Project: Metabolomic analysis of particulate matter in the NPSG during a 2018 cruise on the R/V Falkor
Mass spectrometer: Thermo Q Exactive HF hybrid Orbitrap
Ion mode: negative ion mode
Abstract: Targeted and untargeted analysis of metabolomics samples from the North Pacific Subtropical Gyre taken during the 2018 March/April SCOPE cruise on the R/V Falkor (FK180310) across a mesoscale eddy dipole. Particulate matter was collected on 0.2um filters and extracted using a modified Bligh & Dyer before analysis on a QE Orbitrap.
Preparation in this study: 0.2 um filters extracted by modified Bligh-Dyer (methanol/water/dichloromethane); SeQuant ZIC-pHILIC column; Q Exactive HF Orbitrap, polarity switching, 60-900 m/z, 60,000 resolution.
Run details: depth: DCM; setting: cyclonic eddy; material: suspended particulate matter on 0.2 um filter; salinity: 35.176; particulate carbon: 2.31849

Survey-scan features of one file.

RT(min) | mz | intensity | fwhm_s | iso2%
7.72 | 199.097 | 1.0e5 | 9 | -
7.72 | 229.108 | 1.0e5 | 14 | -
7.73 | 82.040 | 6.5e5 | 4 | -
7.73 | 105.045 | 6.4e5 | 6 | -
7.73 | 68.013 | 6.2e5 | 5 | -
7.73 | 120.056 | 5.8e5 | 4 | -
7.73 | 136.051 | 5.3e5 | 6 | -
7.73 | 148.051 | 5.1e5 | 5 | -
7.73 | 94.913 | 4.7e5 | 4 | -
7.73 | 81.045 | 4.7e5 | 6 | -
7.73 | 121.051 | 4.6e5 | 9 | -
7.73 | 131.035 | 4.4e5 | 6 | -
7.73 | 157.051 | 4.3e5 | 5 | -
7.73 | 118.040 | 4.2e5 | 10 | -
7.73 | 134.035 | 4.1e5 | 4 | -
7.73 | 65.997 | 4.0e5 | 6 | -
7.73 | 173.082 | 3.5e5 | 7 | -
7.73 | 96.911 | 3.1e5 | 7 | -
7.73 | 186.078 | 3.1e5 | 16 | -
7.73 | 107.024 | 3.0e5 | 10 | -
7.73 | 147.067 | 2.3e5 | 9 | -
7.73 | 125.035 | 2.1e5 | 7 | -
7.73 | 307.678 | 2.1e5 | 36 | -
7.73 | 60.974 | 1.7e5 | 14 | -
7.73 | 258.814 | 1.1e5 | 6 | -
7.75 | 60.957 | 2.6e5 | 38 | -
7.78 | 76.990 | 2.6e5 | 56 | -
7.78 | 136.076 | 1.4e5 | 24 | -
7.78 | 89.023 | 1.2e5 | 85 | -
7.79 | 60.870 | 6.0e5 | 10 | -
7.79 | 249.098 | 1.1e5 | 23 | -
7.83 | 119.034 | 1.4e5 | 37 | -
7.83 | 80.011 | 1.3e5 | 12 | -
7.84 | 61.017 | 4.0e5 | 8 | -
7.84 | 61.010 | 1.6e5 | 22 | -
7.84 | 83.049 | 1.4e5 | 28 | -
7.84 | 347.172 | 1.3e5 | 16 | -
7.84 | 157.015 | 8.3e4 | 12 | -
7.87 | 131.035 | 3.2e5 | 12 | -
7.87 | 346.872 | 1.8e5 | 9 | -
7.87 | 101.023 | 1.6e5 | 15 | -
7.87 | 229.108 | 1.4e5 | 28 | -
7.87 | 261.099 | 8.6e4 | 5 | -
7.89 | 224.763 | 4.6e5 | 40 | -
7.89 | 157.051 | 3.0e5 | 12 | -
7.89 | 123.901 | 2.1e5 | 17 | -
7.89 | 286.731 | 1.6e5 | 38 | -
7.89 | 261.730 | 1.5e5 | 10 | -
7.89 | 101.034 | 1.3e5 | 20 | -
7.89 | 231.124 | 9.4e4 | 8 | -
7.90 | 60.869 | 4.7e5 | 4 | -
7.90 | 259.732 | 4.4e5 | 11 | -
7.90 | 255.736 | 2.2e5 | 7 | -
7.92 | 65.013 | 4.6e5 | 6 | -
7.92 | 138.066 | 1.7e5 | 25 | -
7.92 | 284.268 | 1.0e5 | 24 | -
7.93 | 220.767 | 2.8e5 | 44 | -
7.93 | 284.733 | 1.4e5 | 17 | -
7.93 | 171.138 | 1.2e5 | 22 | -
7.95 | 257.734 | 3.8e5 | 13 | -
7.95 | 226.761 | 1.2e5 | 12 | -
7.95 | 271.119 | 1.2e5 | 17 | -
7.96 | 200.823 | 1.3e5 | 17 | -
7.96 | 155.071 | 1.3e5 | 17 | -
7.96 | 211.786 | 1.2e5 | 19 | -
7.98 | 130.040 | 4.7e5 | 5 | -
7.98 | 219.898 | 8.2e4 | 6 | -
7.98 | 199.097 | 6.8e4 | 7 | -
7.99 | 131.035 | 3.5e5 | 6 | -
7.99 | 213.784 | 2.4e5 | 17 | -
7.99 | 218.896 | 1.5e5 | 23 | -
8.01 | 176.817 | 3.6e5 | 15 | -
8.01 | 215.781 | 1.7e5 | 15 | -
8.01 | 60.974 | 1.1e5 | 35 | -
8.01 | 114.019 | 1.1e5 | 16 | -
8.01 | 154.875 | 9.8e4 | 13 | -
8.01 | 199.860 | 9.8e4 | 8 | -
8.02 | 178.815 | 5.1e5 | 18 | -
8.02 | 160.842 | 4.9e5 | 63 | -
8.02 | 134.894 | 3.0e5 | 34 | -
8.02 | 162.840 | 2.6e5 | 39 | -
8.02 | 180.812 | 2.5e5 | 18 | -
8.02 | 158.844 | 2.3e5 | 39 | -
8.02 | 201.858 | 1.2e5 | 12 | -
8.04 | 168.004 | 7.3e4 | 17 | -
8.07 | 68.013 | 2.9e5 | 13 | -
8.07 | 65.997 | 2.3e5 | 11 | -
8.07 | 108.019 | 1.4e5 | 11 | -
8.07 | 99.019 | 1.1e5 | 9 | -
8.09 | 373.872 | 1.1e5 | 19 | -
8.09 | 305.125 | 6.3e4 | 8 | -
8.10 | 374.869 | 3.7e5 | 16 | -
8.10 | 375.870 | 1.8e5 | 16 | -
8.10 | 357.859 | 1.1e5 | 16 | -
8.10 | 157.015 | 9.7e4 | 8 | -
8.10 | 193.072 | 7.8e4 | 17 | -
8.12 | 157.051 | 3.3e5 | 6 | -
8.12 | 358.856 | 2.9e5 | 13 | -
8.12 | 356.859 | 2.2e5 | 24 | -
8.12 | 177.869 | 1.8e5 | 17 | -
8.12 | 144.056 | 1.8e5 | 11 | -
8.12 | 146.071 | 1.5e5 | 6 | -
8.12 | 95.024 | 1.4e5 | 12 | -
8.12 | 172.062 | 1.3e5 | 14 | -
8.12 | 149.046 | 9.2e4 | 11 | -
8.15 | 178.833 | 4.0e5 | 21 | -
8.15 | 65.013 | 2.3e5 | 11 | -
8.15 | 217.792 | 1.4e5 | 17 | -
8.15 | 124.051 | 1.2e5 | 20 | -
8.15 | 275.114 | 1.2e5 | 61 | -
8.15 | 136.891 | 9.6e4 | 31 | -
8.16 | 376.867 | 4.4e5 | 17 | -
8.16 | 101.023 | 9.9e4 | 53 | -
8.16 | 235.119 | 8.7e4 | 17 | -
8.16 | 284.733 | 7.9e4 | 10 | -
8.18 | 222.784 | 4.5e5 | 22 | -
8.18 | 155.001 | 3.1e5 | 44 | -
8.18 | 74.961 | 1.4e5 | 21 | -
8.18 | 156.873 | 1.2e5 | 20 | -
8.18 | 298.889 | 9.4e4 | 11 | -
8.19 | 136.862 | 3.0e5 | 54 | -
8.19 | 61.027 | 1.6e5 | 19 | -
8.21 | 185.154 | 8.4e4 | 19 | -
8.22 | 209.934 | 1.3e5 | 16 | -
8.22 | 138.859 | 7.8e4 | 26 | -
8.22 | 321.156 | 7.5e4 | 22 | -
8.22 | 226.809 | 7.4e4 | 19 | -
8.22 | 100.052 | 5.9e4 | 6 | -
8.24 | 60.983 | 6.6e5 | 17 | -
8.24 | 175.839 | 3.5e5 | 20 | -
8.24 | 167.836 | 3.4e5 | 29 | -
8.24 | 179.867 | 9.2e4 | 17 | -
8.24 | 203.056 | 8.8e4 | 12 | -
8.24 | 390.887 | 6.1e4 | 8 | -
8.25 | 169.833 | 4.1e5 | 29 | -
8.25 | 131.035 | 2.9e5 | 4 | -
8.25 | 171.831 | 2.1e5 | 32 | -
8.25 | 137.940 | 8.5e4 | 37 | -
8.25 | 136.076 | 7.7e4 | 9 | -
8.27 | 138.874 | 4.5e5 | 42 | -
8.27 | 61.036 | 1.4e5 | 15 | -
8.27 | 212.940 | 1.2e5 | 15 | -
8.27 | 60.979 | 9.9e4 | 8 | -
8.27 | 165.019 | 8.6e4 | 36 | -
8.29 | 210.931 | 3.9e5 | 22 | -
8.29 | 286.912 | 2.9e5 | 24 | -
8.29 | 288.910 | 1.3e5 | 22 | -
8.29 | 234.931 | 1.1e5 | 31 | -
8.29 | 257.103 | 9.5e4 | 37 | -
8.29 | 335.172 | 7.4e4 | 38 | -
8.30 | 155.910 | 4.9e5 | 42 | -
8.30 | 232.925 | 2.3e5 | 22 | -
8.30 | 276.932 | 1.7e5 | 37 | -
8.30 | 336.899 | 1.7e5 | 22 | -
8.30 | 172.957 | 1.6e5 | 16 | -
8.30 | 257.925 | 1.0e5 | 27 | -
8.30 | 128.034 | 8.6e4 | 26 | -
8.30 | 293.176 | 7.7e4 | 31 | -
8.30 | 224.812 | 7.2e4 | 7 | -
8.32 | 175.871 | 9.3e4 | 19 | -
8.32 | 206.846 | 7.5e4 | 31 | -
8.32 | 212.948 | 6.7e4 | 13 | -
8.32 | 197.808 | 5.6e4 | 10 | -
8.33 | 134.864 | 6.0e5 | 58 | -
8.33 | 159.905 | 1.0e5 | 24 | -
8.33 | 284.268 | 7.2e4 | 22 | -
8.33 | 110.934 | 5.6e4 | 8 | -
8.35 | 332.916 | 3.1e5 | 30 | -
8.35 | 131.035 | 2.4e5 | 10 | -
8.35 | 144.056 | 1.1e5 | 25 | -
8.35 | 231.124 | 6.1e4 | 11 | -
8.35 | 199.097 | 5.7e4 | 27 | -
8.36 | 136.877 | 4.4e5 | 35 | -
8.36 | 258.921 | 4.2e5 | 38 | -
8.36 | 331.919 | 1.9e5 | 27 | -
8.36 | 259.921 | 9.7e4 | 27 | -
8.36 | 103.039 | 8.0e4 | 22 | -
8.36 | 186.882 | 7.6e4 | 31 | -
8.36 | 298.889 | 7.2e4 | 5 | -
8.36 | 156.911 | 6.7e4 | 31 | -
8.38 | 110.925 | 6.5e5 | 17 | -
8.38 | 311.912 | 1.8e5 | 27 | -
8.38 | 140.872 | 1.5e5 | 32 | -
8.38 | 214.937 | 1.0e5 | 17 | -
8.38 | 188.879 | 8.1e4 | 32 | -
8.39 | 146.071 | 8.0e4 | 18 | -
8.39 | 133.059 | 3.6e4 | 7 | -
8.41 | 92.024 | 2.7e5 | 8 | -
8.41 | 94.956 | 1.7e5 | 27 | -
8.41 | 61.027 | 1.4e5 | 24 | -
8.41 | 114.019 | 1.1e5 | 10 | -
8.41 | 137.035 | 8.9e4 | 24 | -
8.41 | 271.119 | 8.6e4 | 17 | -
8.41 | 170.913 | 7.9e4 | 19 | -
8.41 | 347.172 | 7.2e4 | 8 | -
8.41 | 152.046 | 4.5e4 | 7 | -
8.42 | 108.936 | 1.3e5 | 29 | -
8.42 | 191.056 | 1.1e5 | 33 | -
8.42 | 331.140 | 5.6e4 | 10 | -
8.46 | 199.954 | 7.3e4 | 34 | -
8.46 | 333.916 | 5.9e4 | 8 | -
8.47 | 61.009 | 8.2e4 | 13 | -
8.47 | 251.945 | 8.0e4 | 26 | -
8.47 | 93.960 | 6.7e4 | 44 | -
8.47 | 154.947 | 5.3e4 | 17 | -
8.49 | 187.097 | 1.9e5 | 40 | -
8.49 | 219.124 | 5.2e4 | 8 | -
8.50 | 329.923 | 1.7e5 | 37 | -
8.50 | 254.939 | 1.0e5 | 20 | -
8.50 | 190.816 | 8.5e4 | 29 | -
8.50 | 61.005 | 6.1e4 | 11 | -
8.50 | 191.092 | 4.9e4 | 33 | -
8.52 | 168.916 | 8.3e4 | 22 | -
8.52 | 111.044 | 4.4e4 | 6 | -
8.53 | 227.345 | 1.0e5 | 22 | -
8.53 | 229.144 | 3.4e4 | 7 | -
8.55 | 189.040 | 9.9e4 | 23 | -
8.55 | 119.024 | 6.8e4 | 25 | -
8.55 | 247.082 | 5.2e4 | 20 | -
8.55 | 390.887 | 4.5e4 | 8 | -
8.55 | 97.972 | 4.4e4 | 10 | -
8.55 | 278.133 | 4.1e4 | 5 | -
8.56 | 227.093 | 4.8e4 | 17 | -
8.56 | 363.167 | 4.7e4 | 12 | -
8.58 | 80.964 | 1.9e5 | 9 | -
8.58 | 181.071 | 1.2e5 | 19 | -
8.58 | 172.062 | 8.5e4 | 4 | -
8.58 | 285.046 | 5.1e4 | 14 | -
8.58 | 225.089 | 3.9e4 | 7 | -
8.59 | 217.048 | 4.8e5 | 21 | -
8.59 | 219.045 | 1.7e5 | 16 | -
8.59 | 192.814 | 5.5e4 | 7 | -
8.61 | 92.959 | 4.7e5 | 60 | -
8.61 | 60.983 | 3.8e5 | 12 | -
8.61 | 307.140 | 1.2e5 | 37 | -
8.61 | 60.974 | 8.6e4 | 6 | -
8.61 | 177.040 | 4.9e4 | 32 | -
8.61 | 107.037 | 4.4e4 | 25 | -
8.62 | 198.954 | 5.0e5 | 57 | -
8.62 | 113.060 | 6.6e4 | 24 | -
8.62 | 303.145 | 5.5e4 | 20 | -
8.62 | 152.046 | 5.4e4 | 6 | -
8.62 | 303.109 | 5.0e4 | 7 | -
8.62 | 315.146 | 4.6e4 | 12 | -
8.64 | 252.942 | 2.3e5 | 38 | -
8.64 | 96.921 | 2.2e5 | 57 | -
8.64 | 61.010 | 6.5e4 | 8 | -
8.64 | 231.124 | 5.8e4 | 24 | -
8.64 | 151.039 | 4.5e4 | 6 | -
8.64 | 157.086 | 4.4e4 | 18 | -
8.64 | 259.083 | 4.2e4 | 34 | -
8.64 | 285.135 | 3.8e4 | 6 | -
8.64 | 333.916 | 3.8e4 | 12 | -
8.66 | 133.051 | 2.3e5 | 6 | -
8.66 | 66.009 | 1.4e5 | 9 | -
8.66 | 108.019 | 9.2e4 | 7 | -
8.66 | 121.040 | 8.7e4 | 23 | -
8.66 | 216.089 | 8.6e4 | 13 | -
8.66 | 138.066 | 8.4e4 | 12 | -
8.66 | 202.073 | 7.1e4 | 34 | -
8.66 | 111.055 | 5.5e4 | 17 | -
8.66 | 164.046 | 4.8e4 | 13 | -
8.67 | 130.040 | 3.3e5 | 16 | -
8.67 | 157.051 | 2.5e5 | 6 | -
8.67 | 150.066 | 1.2e5 | 16 | -
8.67 | 162.067 | 9.9e4 | 29 | -
8.67 | 213.089 | 7.1e4 | 15 | -
8.67 | 160.051 | 6.3e4 | 17 | -
8.67 | 253.942 | 5.0e4 | 17 | -
8.67 | 331.140 | 3.4e4 | 13 | -
8.69 | 347.172 | 8.0e4 | 16 | -
8.69 | 194.804 | 5.7e4 | 33 | -
8.69 | 150.030 | 5.4e4 | 13 | -
8.69 | 317.125 | 4.4e4 | 13 | -
8.70 | 99.019 | 7.9e4 | 13 | -
8.70 | 183.067 | 6.6e4 | 9 | -
8.70 | 221.067 | 5.4e4 | 32 | -
8.70 | 321.156 | 5.2e4 | 14 | -
8.70 | 275.151 | 4.7e4 | 21 | -
8.70 | 200.951 | 4.6e4 | 24 | -
8.70 | 127.075 | 4.5e4 | 18 | -
8.70 | 345.156 | 4.3e4 | 7 | -
8.70 | 233.067 | 4.1e4 | 11 | -
8.72 | 133.886 | 5.5e5 | 39 | -
8.72 | 243.088 | 5.0e4 | 27 | -
8.72 | 108.901 | 4.2e4 | 7 | -
8.72 | 185.154 | 3.9e4 | 11 | -
8.72 | 158.908 | 3.3e4 | 9 | -
8.73 | 61.017 | 1.3e5 | 10 | -
8.75 | 289.070 | 5.9e4 | 15 | -
8.75 | 311.169 | 3.9e4 | 11 | -
8.75 | 260.918 | 3.8e4 | 11 | -
8.75 | 229.144 | 3.4e4 | 8 | -
8.76 | 235.082 | 5.9e4 | 18 | -
8.78 | 131.035 | 1.9e5 | 10 | -
8.78 | 210.078 | 5.2e4 | 13 | -
8.79 | 197.958 | 1.3e5 | 50 | -
8.79 | 116.024 | 1.2e5 | 7 | -
8.79 | 96.976 | 7.4e4 | 4 | -
8.79 | 74.024 | 4.9e4 | 6 | -
8.79 | 164.046 | 4.3e4 | 11 | -
8.79 | 223.074 | 3.8e4 | 7 | -
8.79 | 138.859 | 3.6e4 | 9 | -
8.79 | 319.140 | 3.5e4 | 22 | -
8.79 | 133.059 | 3.4e4 | 6 | -
8.79 | 84.027 | 3.3e4 | 6 | -
8.81 | 246.057 | 1.5e5 | 51 | -
8.81 | 259.921 | 4.8e4 | 18 | -
8.81 | 155.071 | 4.2e4 | 9 | -
8.81 | 195.044 | 4.0e4 | 8 | -
8.82 | 76.969 | 1.9e5 | 18 | -
8.82 | 80.024 | 5.4e4 | 8 | -
8.82 | 100.003 | 4.5e4 | 17 | -
8.82 | 199.097 | 3.4e4 | 24 | -
8.84 | 65.013 | 2.3e5 | 7 | -
8.84 | 136.051 | 1.8e5 | 8 | -
8.84 | 122.035 | 1.8e5 | 8 | -
8.84 | 107.043 | 1.6e5 | 7 | -
8.84 | 65.997 | 1.6e5 | 6 | -
8.84 | 69.008 | 8.6e4 | 9 | -
8.84 | 104.024 | 6.4e4 | 6 | -
8.84 | 172.028 | 5.6e4 | 30 | -
8.84 | 152.046 | 5.2e4 | 10 | -
8.84 | 94.004 | 5.0e4 | 5 | -
8.84 | 331.177 | 4.1e4 | 7 | -
8.84 | 140.046 | 4.0e4 | 6 | -
8.84 | 120.019 | 3.8e4 | 8 | -
8.84 | 261.135 | 3.5e4 | 10 | -
8.84 | 113.035 | 3.5e4 | 8 | -
8.84 | 303.109 | 3.2e4 | 16 | -
8.86 | 108.019 | 7.7e4 | 6 | -
8.86 | 96.056 | 4.6e4 | 26 | -
8.86 | 156.041 | 4.4e4 | 6 | -
8.86 | 293.176 | 4.4e4 | 17 | -
8.86 | 363.167 | 3.5e4 | 10 | -
8.87 | 60.983 | 2.5e5 | 7 | -
8.87 | 108.901 | 3.9e4 | 28 | -
8.87 | 321.156 | 3.9e4 | 4 | -
8.87 | 183.951 | 3.3e4 | 7 | -
8.87 | 289.094 | 3.2e4 | 29 | -
8.89 | 132.867 | 5.3e5 | 12 | -
8.89 | 248.054 | 7.9e4 | 7 | -
8.89 | 61.010 | 4.0e4 | 11 | -
8.89 | 257.939 | 3.7e4 | 7 | -
8.90 | 60.870 | 1.2e5 | 8 | -
8.90 | 61.027 | 6.1e4 | 24 | -
8.90 | 196.064 | 5.1e4 | 11 | -
8.90 | 293.125 | 4.3e4 | 25 | -
8.90 | 229.144 | 3.7e4 | 9 | -
8.90 | 100.039 | 3.4e4 | 7 | -
8.92 | 130.956 | 6.1e4 | 7 | -
8.93 | 107.043 | 1.6e5 | 6 | -
8.93 | 196.801 | 4.2e4 | 35 | -
8.95 | 115.920 | 3.2e4 | 19 | -
8.96 | 61.001 | 1.9e5 | 26 | -
8.98 | 154.947 | 4.9e4 | 30 | -
8.98 | 219.124 | 3.5e4 | 14 | -
8.99 | 233.067 | 3.9e4 | 6 | -
8.99 | 203.056 | 3.2e4 | 17 | -
9.01 | 60.983 | 1.8e5 | 11 | -
9.02 | 83.024 | 5.9e5 | 19 | -
9.02 | 120.056 | 1.0e5 | 10 | -
9.02 | 227.343 | 4.1e4 | 12 | -
9.02 | 138.066 | 3.4e4 | 6 | -
9.07 | 167.020 | 7.9e4 | 19 | -
9.09 | 125.899 | 7.8e4 | 32 | -
9.12 | 123.901 | 1.6e5 | 33 | -
9.12 | 167.012 | 3.4e4 | 29 | -
9.15 | 569.995 | 3.4e4 | 4 | -
9.16 | 60.983 | 1.3e5 | 7 | -
9.16 | 518.989 | 3.6e4 | 7 | -
9.19 | 154.017 | 8.2e4 | 20 | -
9.21 | 131.035 | 9.3e4 | 9 | -
9.21 | 302.981 | 5.2e4 | 17 | -
9.21 | 89.013 | 3.9e4 | 15 | -
9.22 | 568.997 | 4.4e4 | 19 | -
9.24 | 267.111 | 3.8e4 | 7 | -
9.24 | 804.003 | 3.4e4 | 9 | -
9.26 | 89.969 | 6.6e5 | 22 | -
9.26 | 197.973 | 4.4e5 | 21 | -
9.26 | 301.983 | 2.0e5 | 21 | -
9.26 | 693.336 | 1.0e5 | 11 | -
9.26 | 461.992 | 8.3e4 | 17 | -
9.26 | 381.488 | 5.5e4 | 19 | -
9.26 | 352.989 | 4.2e4 | 11 | -
9.26 | 697.996 | 4.0e4 | 15 | -
9.27 | 144.969 | 3.8e5 | 20 | -
9.27 | 836.010 | 1.9e5 | 9 | -
9.27 | 462.990 | 1.8e5 | 20 | 76
9.27 | 355.985 | 1.4e5 | 20 | -
9.27 | 246.982 | 1.1e5 | 22 | -
9.27 | 127.942 | 9.3e4 | 20 | -
9.27 | 624.995 | 8.6e4 | 15 | -
9.27 | 598.494 | 8.3e4 | 9 | -
9.27 | 499.657 | 7.3e4 | 12 | -
9.27 | 595.499 | 7.3e4 | 10 | -
9.27 | 515.993 | 7.2e4 | 18 | -
9.27 | 358.981 | 7.0e4 | 23 | -
9.27 | 435.490 | 6.3e4 | 11 | -
9.27 | 783.671 | 6.2e4 | 6 | -
